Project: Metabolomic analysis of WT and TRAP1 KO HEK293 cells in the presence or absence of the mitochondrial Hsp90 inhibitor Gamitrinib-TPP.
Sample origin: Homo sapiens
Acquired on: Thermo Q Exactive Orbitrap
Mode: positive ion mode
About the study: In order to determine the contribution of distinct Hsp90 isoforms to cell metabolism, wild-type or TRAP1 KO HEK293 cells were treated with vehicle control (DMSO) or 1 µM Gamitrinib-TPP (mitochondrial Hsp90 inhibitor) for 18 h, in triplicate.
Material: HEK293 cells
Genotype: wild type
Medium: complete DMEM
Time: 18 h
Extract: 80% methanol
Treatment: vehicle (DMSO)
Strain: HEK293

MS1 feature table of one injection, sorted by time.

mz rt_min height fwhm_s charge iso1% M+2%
157.072 20.92 4.4e4 5 - - -
169.072 20.92 4.4e4 7 - - -
347.953 20.92 4.2e4 4 - - -
126.016 20.92 4.2e4 5 - - -
185.103 20.92 3.9e4 7 - - -
118.061 20.92 3.8e4 7 - - -
175.071 20.92 3.7e4 7 - - -
197.104 20.92 3.7e4 5 - - -
199.083 20.92 3.4e4 7 - - -
206.078 20.92 3.0e4 18 - - -
161.056 20.92 2.9e4 5 - - -
139.050 20.92 2.7e4 12 - - -
209.103 20.92 2.7e4 7 - - -
136.076 20.92 2.7e4 34 - - -
119.045 20.92 2.6e4 8 - - -
146.056 20.92 2.5e4 7 - - -
105.066 20.92 2.4e4 7 - - -
163.071 20.92 2.2e4 7 - - -
166.061 20.92 2.2e4 7 - - -
188.103 20.92 2.0e4 8 - - -
148.080 20.92 2.0e4 23 - - -
160.046 20.92 2.0e4 16 - - -
180.088 20.92 2.0e4 8 - - -
104.992 20.94 9.7e4 25 - - -
102.066 20.94 7.0e4 7 - - -
158.013 20.94 6.1e4 23 - - -
141.077 20.94 4.6e4 7 - - -
166.051 20.94 4.1e4 16 - - -
195.088 20.94 4.1e4 7 - - -
203.053 20.94 3.6e4 34 - - -
225.072 20.94 3.4e4 27 - - -
88.051 20.94 2.7e4 7 - - -
146.092 20.94 2.4e4 7 - - -
194.085 20.94 2.1e4 26 - - -
184.181 20.94 2.0e4 31 - - -
160.097 20.94 2.0e4 34 - - -
241.049 20.94 1.9e4 26 - - -
144.982 20.96 2.0e5 19 - - -
203.007 20.96 2.6e4 25 - - -
202.056 20.96 2.6e4 29 - - -
146.980 20.99 1.0e5 18 - - -
183.062 20.99 4.1e4 27 - - -
79.021 20.99 3.0e4 38 - - -
130.967 20.99 2.7e4 27 - - -
246.055 20.99 2.5e4 36 - - -
188.128 20.99 2.3e4 33 - - -
158.118 20.99 2.3e4 33 - - -
217.180 20.99 2.0e4 37 - - -
159.102 20.99 1.9e4 47 - - -
158.096 20.99 1.8e4 38 - - -
227.061 21.01 1.1e5 19 - - -
204.045 21.01 9.9e4 42 - - -
308.091 21.01 9.6e4 7 - - -
203.061 21.01 7.4e4 16 - - -
375.937 21.01 4.6e4 5 - - -
240.011 21.01 4.5e4 30 - - -
216.011 21.01 4.2e4 30 - - -
194.118 21.01 3.6e4 33 - - -
320.928 21.01 3.2e4 42 - - -
135.102 21.01 3.0e4 26 - - -
370.982 21.01 3.0e4 21 - - -
298.945 21.01 2.8e4 7 - - -
133.086 21.01 2.5e4 37 - - -
242.950 21.01 2.4e4 31 - - -
213.142 21.01 2.4e4 33 - - -
374.903 21.01 2.4e4 15 - - -
180.045 21.01 2.4e4 29 - - -
331.944 21.01 2.3e4 21 - - -
456.858 21.01 2.3e4 21 - - -
131.162 21.01 2.1e4 33 - - -
185.117 21.01 2.1e4 45 - - -
140.107 21.01 2.1e4 37 - - -
392.895 21.01 2.0e4 31 - - -
297.961 21.01 1.9e4 37 - - -
412.896 21.01 1.9e4 25 - - -
536.165 21.01 1.9e4 33 - - -
390.348 21.01 1.9e4 31 - - -
329.005 21.03 5.3e4 18 - - -
215.158 21.05 1.0e5 29 - - -
205.029 21.05 8.5e4 25 - - -
299.061 21.07 2.5e5 11 - - -
178.134 21.07 2.3e5 12 - - -
299.079 21.07 2.2e5 8 - - -
73.065 21.07 1.8e5 10 - - -
97.101 21.07 1.7e5 17 - - -
191.142 21.07 1.6e5 7 - - -
137.132 21.07 1.4e5 13 - - -
171.149 21.07 1.4e5 37 - - -
96.068 21.07 1.4e5 13 - - -
142.123 21.07 1.3e5 17 - - -
322.078 21.07 1.2e5 6 - - -
298.274 21.07 1.2e5 13 - - -
91.057 21.07 1.1e5 10 - - -
136.125 21.07 1.1e5 11 - - -
236.176 21.07 9.8e4 11 - - -
173.103 21.07 9.4e4 13 - - -
225.043 21.07 9.2e4 10 - - -
121.064 21.07 8.4e4 13 - - -
86.071 21.07 8.2e4 12 - - -
104.034 21.07 7.9e4 14 - - -
351.937 21.07 5.6e4 13 - - -
107.060 21.09 2.2e5 13 - - -
159.076 21.09 2.2e5 16 - - -
128.107 21.09 2.2e5 16 - - -
185.140 21.09 2.2e5 12 - - -
175.098 21.09 2.1e5 13 - - -
146.092 21.09 2.0e5 14 - - -
164.093 21.09 2.0e5 14 - - -
131.107 21.09 1.9e5 11 - - -
112.063 21.09 1.9e5 11 - - -
191.129 21.09 1.5e5 13 - - -
82.065 21.09 1.5e5 13 - - -
281.050 21.09 1.4e5 10 - - -
152.106 21.09 1.4e5 11 - - -
111.066 21.09 1.4e5 13 - - -
195.135 21.09 1.4e5 13 - - -
162.090 21.09 1.3e5 12 - - -
153.090 21.09 1.3e5 14 - - -
139.112 21.09 1.3e5 16 - - -
326.305 21.09 1.1e5 13 - - -
113.060 21.09 1.1e5 16 - - -
132.084 21.09 1.0e5 13 - - -
109.101 21.09 1.0e5 14 - - -
117.102 21.09 9.1e4 14 - - -
199.119 21.09 8.9e4 13 - - -
131.118 21.09 7.1e4 13 - - -
157.080 21.09 6.7e4 16 - - -
129.102 21.11 2.7e5 14 - - -
206.140 21.11 2.5e5 13 - - -
113.090 21.11 2.4e5 14 - - -
100.076 21.11 2.3e5 16 - - -
142.134 21.11 2.2e5 13 - - -
204.124 21.11 2.2e5 13 - - -
131.101 21.11 2.0e5 14 - - -
135.066 21.11 2.0e5 14 - - -
80.049 21.11 1.8e5 16 - - -
208.119 21.11 1.8e5 14 - - -
127.075 21.11 1.8e5 14 - - -
210.135 21.11 1.7e5 14 - - -
218.139 21.11 1.7e5 14 - - -
101.060 21.11 1.7e5 16 - - -
188.093 21.11 1.5e5 16 - - -
120.056 21.11 1.5e5 11 - - -
160.108 21.11 1.3e5 12 - - -
169.085 21.11 1.3e5 14 - - -
127.048 21.11 1.3e5 14 - - -
177.087 21.11 1.2e5 13 - - -
99.044 21.11 1.2e5 16 - - -
155.118 21.11 1.1e5 10 - - -
172.133 21.11 1.1e5 16 - - -
171.095 21.11 1.0e5 24 - - -
154.058 21.11 9.6e4 14 - - -
243.135 21.11 9.1e4 13 - - -
259.190 21.11 8.4e4 22 - - -
158.081 21.11 8.1e4 16 - - -
123.117 21.11 7.9e4 7 - - -
183.174 21.11 7.7e4 16 - - -
109.063 21.11 7.6e4 11 - - -
156.133 21.11 7.1e4 13 - - -
173.092 21.11 7.1e4 17 - - -
166.134 21.11 7.1e4 11 - - -
216.124 21.11 6.8e4 12 - - -
174.077 21.11 6.5e4 14 - - -
176.093 21.13 2.8e5 14 - - -
76.039 21.13 2.4e5 16 - - -
157.108 21.13 2.4e5 14 - - -
141.091 21.13 2.1e5 17 - - -
98.060 21.13 1.7e5 14 - - -
153.127 21.13 1.7e5 16 - - -
101.035 21.13 1.6e5 14 - - -
169.122 21.13 1.3e5 16 - - -
198.135 21.13 1.3e5 13 - - -
151.061 21.13 1.2e5 14 - - -
212.151 21.13 1.1e5 13 - - -
123.092 21.13 1.0e5 12 - - -
150.090 21.13 9.9e4 14 - - -
86.073 21.13 8.9e4 12 - - -
129.115 21.13 8.2e4 6 - - -
147.066 21.13 8.1e4 14 - - -
212.114 21.13 8.0e4 13 - - -
188.103 21.13 7.8e4 11 - - -
205.120 21.13 7.6e4 12 - - -
183.160 21.13 7.3e4 9 - - -
125.060 21.13 7.1e4 17 - - -
168.124 21.13 6.9e4 8 - - -
204.088 21.13 6.4e4 10 - - -
156.138 21.13 6.2e4 16 - - -
159.113 21.13 6.1e4 10 - - -
148.087 21.15 2.3e5 14 - - -
141.113 21.15 2.0e5 13 - - -
118.050 21.15 1.9e5 16 - - -
157.097 21.15 1.8e5 14 - - -
124.095 21.15 1.4e5 17 - - -
220.119 21.15 1.4e5 14 - - -
141.102 21.15 1.3e5 14 - - -
158.129 21.15 1.3e5 13 - - -
171.138 21.15 1.2e5 14 - - -
139.050 21.15 1.1e5 14 - - -
197.140 21.15 1.1e5 12 - - -
229.227 21.15 9.7e4 26 - - -
182.140 21.15 9.2e4 13 - - -
180.159 21.15 8.7e4 32 - - -
158.118 21.15 8.2e4 11 - - -
162.077 21.15 8.2e4 16 - - -
220.156 21.15 7.8e4 11 - - -
142.086 21.15 7.5e4 16 - - -
157.145 21.15 7.5e4 12 - - -
144.138 21.15 7.4e4 16 - - -
150.064 21.15 7.3e4 14 - - -
124.123 21.15 7.2e4 11 - - -
157.086 21.15 7.0e4 16 - - -
186.124 21.15 6.6e4 11 - - -
119.045 21.15 6.3e4 11 - - -
135.076 21.15 5.9e4 8 - - -
155.082 21.17 2.7e5 14 - - -
133.061 21.17 2.6e5 16 - - -
127.050 21.17 2.6e5 14 - - -
132.066 21.17 2.5e5 14 - - -
197.103 21.17 2.5e5 14 - - -
195.088 21.17 2.5e5 14 - - -
127.098 21.17 2.4e5 14 - - -
168.113 21.17 2.4e5 13 - - -
183.088 21.17 2.4e5 14 - - -
169.072 21.17 2.4e5 14 - - -
184.108 21.17 2.3e5 14 - - -
194.104 21.17 2.2e5 14 - - -
150.066 21.17 2.1e5 14 - - -
209.103 21.17 2.1e5 8 - - -
100.051 21.17 2.1e5 16 - - -
193.109 21.17 2.0e5 14 - - -
157.061 21.17 1.9e5 16 - - -
171.087 21.17 1.9e5 14 - - -
145.061 21.17 1.9e5 16 - - -
180.096 21.17 1.9e5 13 - - -
185.103 21.17 1.9e5 13 - - -
154.061 21.17 1.9e5 14 - - -
160.072 21.17 1.8e5 13 - - -
177.077 21.17 1.8e5 13 - - -
191.093 21.17 1.8e5 14 - - -
164.082 21.17 1.8e5 14 - - -
172.072 21.17 1.7e5 14 - - -
137.071 21.17 1.6e5 14 - - -
139.087 21.17 1.6e5 14 - - -
180.077 21.17 1.6e5 14 - - -
206.104 21.17 1.6e5 18 - - -
186.087 21.17 1.6e5 13 - - -
125.093 21.17 1.5e5 6 - - -
171.076 21.17 1.5e5 16 - - -
157.122 21.17 1.5e5 16 - - -
172.108 21.17 1.5e5 14 - - -
195.124 21.17 1.4e5 14 - - -
213.098 21.17 1.4e5 16 - - -
182.103 21.17 1.4e5 14 - - -
198.087 21.17 1.4e5 14 - - -
139.062 21.17 1.3e5 14 - - -
174.087 21.17 1.3e5 14 - - -
207.088 21.17 1.3e5 14 - - -
218.104 21.17 1.3e5 13 - - -
180.088 21.17 1.3e5 12 - - -
194.092 21.17 1.3e5 11 - - -
184.045 21.17 1.2e5 14 - - -
181.072 21.17 1.2e5 13 - - -
125.095 21.17 1.2e5 13 - - -
105.066 21.17 1.2e5 14 - - -
236.113 21.17 1.2e5 14 - - -
224.114 21.17 1.2e5 11 - - -
118.061 21.17 1.2e5 14 - - -
205.108 21.17 1.2e5 8 - - -
72.044 21.17 1.2e5 14 - - -
71.060 21.17 1.2e5 13 - - -
239.114 21.17 1.1e5 13 - - -
211.119 21.17 1.1e5 14 - - -
217.119 21.17 1.1e5 13 - - -
159.088 21.17 1.1e5 12 - - -
210.098 21.17 1.1e5 13 - - -
192.088 21.17 1.1e5 12 - - -
221.103 21.17 1.1e5 13 - - -
157.072 21.17 1.1e5 12 - - -
196.108 21.17 1.0e5 13 - - -
98.075 21.17 1.0e5 12 - - -
180.113 21.17 1.0e5 13 - - -
178.098 21.17 1.0e5 14 - - -
137.046 21.17 1.0e5 31 - - -
238.130 21.17 1.0e5 13 - - -
198.098 21.17 9.5e4 13 - - -
193.145 21.17 9.5e4 16 - - -
222.135 21.17 9.0e4 13 - - -
141.127 21.17 9.0e4 16 - - -
199.169 21.17 9.0e4 24 - - -
131.045 21.17 8.7e4 16 - - -
200.103 21.17 8.6e4 11 - - -
201.098 21.17 8.5e4 8 - - -
199.082 21.17 8.3e4 9 - - -
166.061 21.17 8.1e4 13 - - -
185.092 21.17 8.1e4 14 - - -
137.090 21.17 8.1e4 13 - - -
187.119 21.17 8.1e4 13 - - -
161.092 21.17 8.0e4 14 - - -
207.124 21.17 7.3e4 7 - - -
167.082 21.17 7.1e4 8 - - -
200.023 21.17 7.1e4 8 - - -
225.098 21.17 7.1e4 12 - - -
189.113 21.17 7.1e4 12 - - -
193.072 21.17 6.8e4 7 - - -
133.086 21.17 5.9e4 11 - - -
226.130 21.17 5.8e4 9 - - -
90.055 21.19 2.4e5 16 - - -
181.145 21.19 2.0e5 13 - - -
124.097 21.19 2.0e5 12 - - -
108.056 21.19 1.9e5 14 - - -
97.040 21.19 1.8e5 16 - - -
125.107 21.19 1.7e5 13 - - -
138.086 21.19 1.5e5 13 - - -
70.065 21.19 1.5e5 14 - - -
88.039 21.19 1.4e5 14 - - -
72.081 21.19 1.3e5 16 - - -
136.051 21.19 1.2e5 14 - - -
170.129 21.19 1.2e5 13 - - -
143.093 21.19 1.1e5 13 - - -
221.151 21.19 1.0e5 12 - - -
231.135 21.19 1.0e5 13 - - -
235.166 21.19 9.2e4 13 - - -
210.171 21.19 9.0e4 13 - - -
168.132 21.19 8.5e4 13 - - -
233.151 21.19 8.0e4 12 - - -
247.166 21.19 7.9e4 10 - - -
108.068 21.19 7.4e4 11 - - -
185.154 21.19 7.0e4 16 - - -
131.070 21.19 6.0e4 10 - - -
102.128 21.19 5.2e4 8 - - -
171.160 21.21 2.7e5 14 - - -
139.123 21.21 1.9e5 12 - - -
112.076 21.21 1.8e5 16 - - -
208.156 21.21 1.8e5 13 - - -
132.113 21.21 1.6e5 13 - - -
144.065 21.21 1.6e5 16 - - -
156.150 21.21 1.5e5 14 - - -
219.135 21.21 1.4e5 13 - - -
166.117 21.21 1.0e5 13 - - -
155.143 21.21 8.7e4 14 - - -
130.086 21.23 2.7e5 16 - - -
115.123 21.23 2.2e5 12 - - -
318.938 21.23 2.0e5 20 - - -
132.102 21.23 1.6e5 24 - - -
197.165 21.23 1.5e5 31 - - -
198.943 21.23 1.4e5 21 - - -
86.096 21.23 1.3e5 16 - - -
155.107 21.23 1.0e5 16 - - -
452.881 21.23 8.6e4 6 - - -
184.181 21.23 8.4e4 11 - - -
129.054 21.23 8.1e4 16 - - -
156.102 21.23 8.1e4 16 - - -
136.076 21.23 7.7e4 8 - - -
257.933 21.23 7.7e4 24 - - -
311.945 21.23 7.6e4 10 - - -
144.024 21.23 6.7e4 6 - - -
142.035 21.25 1.9e5 16 - - -
313.983 21.25 1.5e5 21 - - -
124.024 21.25 1.4e5 16 - - -
176.962 21.25 1.3e5 21 - - -
198.001 21.25 1.1e5 20 - - -
155.974 21.25 1.1e5 8 - - -
454.869 21.25 1.0e5 18 - - -
300.891 21.25 9.1e4 5 - - -
185.165 21.25 8.4e4 21 - - -
146.081 21.25 7.8e4 16 - - -
159.149 21.25 6.8e4 5 - - -
240.961 21.25 6.0e4 20 - - -
89.107 21.27 5.3e4 6 - - -
124.087 22.05 2.5e5 8 - - -
223.064 22.05 2.0e5 4 - - -
297.082 22.05 2.0e5 4 - - -
129.127 22.05 1.4e5 4 - - -
71.086 22.05 1.2e5 4 - - -
123.079 22.05 1.0e5 4 - - -
83.060 22.05 8.2e4 4 - - -
90.073 22.05 7.8e4 6 - - -
112.112 22.05 4.7e4 6 - - -
137.133 22.05 3.7e4 4 - - -
142.123 22.05 2.3e4 7 - - -
161.082 22.11 3.6e4 7 - - -
87.080 22.14 7.0e4 5 - - -
223.064 22.80 1.8e4 7 - - -
124.087 22.83 3.2e4 5 1 8 -
84.081 22.85 7.0e4 7 1 5 -
114.073 22.85 3.7e4 11 - - -
87.080 22.85 3.0e4 11 1 8 -
101.096 22.85 2.9e4 10 - - -
297.082 23.95 1.1e5 4 - - -
223.064 23.95 8.9e4 6 - - -
84.081 24.06 2.2e5 5 1 6 -
87.080 24.06 1.3e5 4 1 4 -
114.073 24.06 1.2e5 4 - - -
101.096 24.06 1.2e5 5 - - -
124.087 24.06 8.5e4 8 1 11 -
297.082 24.06 7.6e4 5 - - -
223.064 24.06 7.5e4 5 - - -
149.082 24.06 5.9e4 5 - - -
123.079 24.06 4.2e4 5 - - -
129.127 24.06 3.4e4 5 - - -
